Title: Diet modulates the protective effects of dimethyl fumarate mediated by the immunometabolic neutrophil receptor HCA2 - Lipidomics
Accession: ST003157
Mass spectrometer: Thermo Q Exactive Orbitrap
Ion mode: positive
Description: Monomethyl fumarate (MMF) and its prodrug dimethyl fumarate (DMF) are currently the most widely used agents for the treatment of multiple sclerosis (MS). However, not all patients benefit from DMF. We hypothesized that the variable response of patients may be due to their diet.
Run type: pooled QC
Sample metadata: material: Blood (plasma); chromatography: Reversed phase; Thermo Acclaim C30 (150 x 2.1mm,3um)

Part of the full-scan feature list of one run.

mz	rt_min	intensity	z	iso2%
717.5915	9.44	1.0e7	1	-
846.5976	9.44	5.2e6	1	-
1588.1253	9.44	4.1e6	1	-
690.5417	9.44	2.9e6	-	-
781.6208	9.44	1.8e6	-	-
1559.1755	9.50	9.5e6	-	-
1614.1426	9.50	4.2e6	1	-
603.5345	9.50	4.0e6	-	-
1573.1814	9.50	3.0e6	-	-
575.5026	9.56	1.3e7	1	-
1536.1822	9.56	1.2e7	-	-
1505.2128	9.56	1.2e7	-	-
1535.1734	9.56	7.5e6	-	-
1605.1690	9.56	5.3e6	-	-
1639.1546	9.56	5.0e6	-	-
751.6003	9.56	3.2e6	-	-
1555.1499	9.62	8.3e6	1	-
1600.1663	9.62	6.9e6	1	107
1499.1740	9.62	6.0e6	-	-
1646.1187	9.62	4.9e6	-	-
1626.1811	9.62	3.6e6	-	-
1717.1206	9.62	3.0e6	-	-
2582.6971	9.62	2.8e6	-	-
1679.1413	9.62	1.6e6	-	-
786.5155	9.62	1.5e6	-	-
1587.2055	9.69	1.4e7	1	42
909.5451	9.69	1.2e7	1	18
1530.1446	9.69	1.1e7	1	35
1693.1209	9.69	3.6e6	1	-
785.6488	9.69	3.2e6	-	-
1796.0952	9.69	3.1e6	1	-
341.3043	9.69	3.0e6	-	-
1633.1218	9.69	2.2e6	1	-
2559.6986	9.69	2.0e6	-	-
1504.1307	9.69	1.6e6	1	-
1495.1427	9.69	1.2e6	1	-
1575.1529	9.74	8.2e6	1	-
601.5190	9.74	7.3e6	1	-
1721.1553	9.74	6.2e6	1	60
1519.1790	9.74	5.0e6	1	-
1668.1959	9.74	3.8e6	-	-
632.5232	9.74	2.3e6	1	-
1654.1255	9.74	2.1e6	-	-
1719.1335	9.74	1.9e6	1	-
1580.1628	9.80	1.2e7	1	63
1606.1772	9.80	8.8e6	1	41
774.5450	9.80	4.6e6	1	-
716.5577	9.80	1.8e6	-	-
931.5258	9.80	1.2e6	-	-
1604.6550	9.80	1.1e6	-	-
1743.1386	9.80	1.1e6	1	-
856.5825	9.85	1.4e7	1	-
1604.1654	9.85	5.7e6	-	-
788.5565	9.85	4.6e6	1	-
1630.1819	9.85	4.0e6	1	50
1628.1632	9.85	3.3e6	-	-
1659.1409	9.85	2.3e6	1	-
1564.1274	9.85	1.8e6	-	-
1683.1373	9.85	1.6e6	1	79
1210.8643	9.85	1.2e6	-	-
823.5459	9.85	9.5e5	-	-
615.4995	9.85	8.0e5	-	-
840.5862	9.85	6.1e5	-	-
829.6185	9.92	1.0e7	1	12
863.5635	9.92	6.3e6	1	-
885.5467	9.92	5.9e6	1	-
1647.1342	9.92	3.4e6	1	76
812.5433	9.92	3.0e6	1	-
814.5715	9.92	1.4e6	1	-
780.5525	9.98	1.3e7	1	-
1469.0134	9.98	6.5e6	1	65
1447.0311	9.98	4.7e6	1	35
1473.0453	9.98	2.9e6	1	40
844.6215	9.98	2.7e6	1	-
804.6122	9.98	2.5e6	1	-
844.5832	9.98	2.5e6	1	-
1459.0210	9.98	1.8e6	-	-
828.5502	9.98	1.0e6	-	-
1417.0633	9.98	8.7e5	-	-
711.5666	10.03	1.3e7	1	-
1197.8802	10.03	1.3e7	1	-
723.5103	10.03	1.0e7	-	-
570.5474	10.03	8.4e6	1	-
721.5075	10.03	7.1e6	1	-
625.5190	10.03	4.7e6	-	-
701.4092	10.03	4.3e6	-	-
1495.0273	10.03	4.2e6	1	-
439.2030	10.03	4.0e6	-	-
804.5526	10.03	3.9e6	1	-
651.5353	10.03	3.4e6	-	-
1438.0428	10.03	2.0e6	-	-
740.5580	10.03	1.9e6	1	-
667.4438	10.03	1.5e6	-	-
843.5814	10.03	7.8e5	-	-
764.5578	10.08	5.6e6	1	-
682.5396	10.08	5.5e6	1	-
886.6312	10.08	3.1e6	1	-
609.5238	10.08	2.2e6	-	-
665.5133	10.08	1.7e6	-	-
1540.1727	10.13	9.4e6	-	-
1537.1834	10.13	5.1e6	-	-
820.5793	10.13	4.7e6	1	-
862.5550	10.13	4.1e6	-	-
1435.0332	10.13	2.5e6	1	-
900.5699	10.13	2.3e6	1	-
1582.1802	10.19	1.2e7	1	55
1566.1872	10.19	9.0e6	-	-
1562.1904	10.19	6.0e6	1	-
1574.1505	10.19	4.3e6	1	-
1527.1594	10.19	2.3e6	-	-
792.5514	10.19	2.2e6	1	-
1550.1441	10.19	1.6e6	-	-
1600.1639	10.24	5.0e6	1	-
874.5550	10.24	4.5e6	1	-
822.5408	10.24	4.1e6	-	-
810.5379	10.24	3.2e6	-	-
1534.1203	10.24	3.1e6	1	-
1590.6518	10.24	2.9e6	1	-
1603.6605	10.24	2.7e6	-	-
1211.3655	10.24	1.8e6	2	-
1658.1303	10.24	1.7e6	-	-
1578.6530	10.24	1.5e6	-	-
1628.1982	10.31	9.1e6	1	69
750.5438	10.31	8.7e6	1	-
785.6642	10.31	3.5e6	-	-
1615.6566	10.31	2.5e6	1	91
577.5195	10.31	2.2e6	-	-
814.6096	10.31	1.9e6	-	-
1622.6660	10.31	1.5e6	-	-
1612.1615	10.31	1.0e6	-	-
1640.1600	10.37	1.2e7	1	90
1667.1763	10.37	8.7e6	-	-
2034.4596	10.37	2.1e6	-	-
1614.1550	10.37	1.9e6	-	-
2022.4565	10.37	1.5e6	1	-
2019.9468	10.37	1.5e6	2	-
1212.8713	10.37	1.5e6	-	-
1590.1416	10.42	1.3e7	1	78
653.5501	10.42	5.7e6	-	-
906.6047	10.42	5.1e6	-	-
833.6533	10.42	4.1e6	-	-
1540.1274	10.42	2.6e6	-	-
2008.9431	10.42	2.3e6	1	-
2009.4498	10.42	2.2e6	-	-
2022.9494	10.42	1.5e6	-	-
1225.3761	10.42	1.4e6	-	-
2399.7348	10.42	1.3e6	-	-
1624.1436	10.42	1.2e6	1	-
1616.1588	10.49	1.3e7	1	-
1517.1290	10.49	1.0e7	1	-
1504.1685	10.49	7.9e6	1	-
843.5835	10.49	7.4e6	-	-
757.6218	10.49	6.4e6	-	-
1567.1433	10.49	5.7e6	-	-
1555.1822	10.49	3.8e6	-	-
1528.1662	10.49	3.7e6	1	-
1579.6555	10.49	2.8e6	-	-
2350.7308	10.49	2.5e6	-	-
1661.1523	10.49	2.4e6	-	-
2375.7353	10.49	2.2e6	-	-
1561.1285	10.49	2.1e6	-	-
627.5350	10.55	1.3e7	1	-
1586.1351	10.55	9.3e6	1	55
1530.1845	10.55	6.2e6	-	-
2326.7316	10.55	3.9e6	-	-
1650.1620	10.55	2.6e6	-	-
2338.7256	10.55	1.8e6	-	-
1922.4338	10.61	1.3e7	2	-
2301.7235	10.61	1.3e7	-	-
658.5401	10.61	9.3e6	-	-
823.6042	10.61	7.6e6	-	-
1910.9400	10.61	5.8e6	-	-
1531.1618	10.61	5.6e6	2	-
2290.7258	10.61	5.6e6	-	-
1533.1626	10.61	4.8e6	-	-
1162.3588	10.61	3.8e6	2	-
1559.1826	10.61	2.8e6	-	-
2313.7270	10.61	1.8e6	-	-
1542.6464	10.68	1.0e7	1	-
1924.9493	10.68	9.2e6	-	-
2306.7546	10.68	7.1e6	-	-
2314.7211	10.68	4.4e6	-	-
760.4527	10.68	4.3e6	-	-
772.0763	10.68	3.0e6	-	-
798.5425	10.68	2.1e6	-	-
1428.8576	10.68	2.1e6	-	-
726.5431	10.68	1.9e6	-	-
1949.4508	10.73	8.3e6	-	-
2340.7417	10.73	7.7e6	1	-
2341.2404	10.73	6.9e6	1	-
1556.6595	10.73	6.9e6	-	-
2354.2479	10.73	6.4e6	-	-
1947.9419	10.73	5.6e6	2	-
1960.4472	10.73	4.8e6	-	-
2331.2494	10.73	2.9e6	2	-
783.6378	10.78	1.4e7	1	-
2379.7683	10.78	1.1e7	-	-
2403.7628	10.78	1.1e7	-	-
1480.8884	10.78	5.5e6	1	40
1986.4620	10.78	5.4e6	1	-
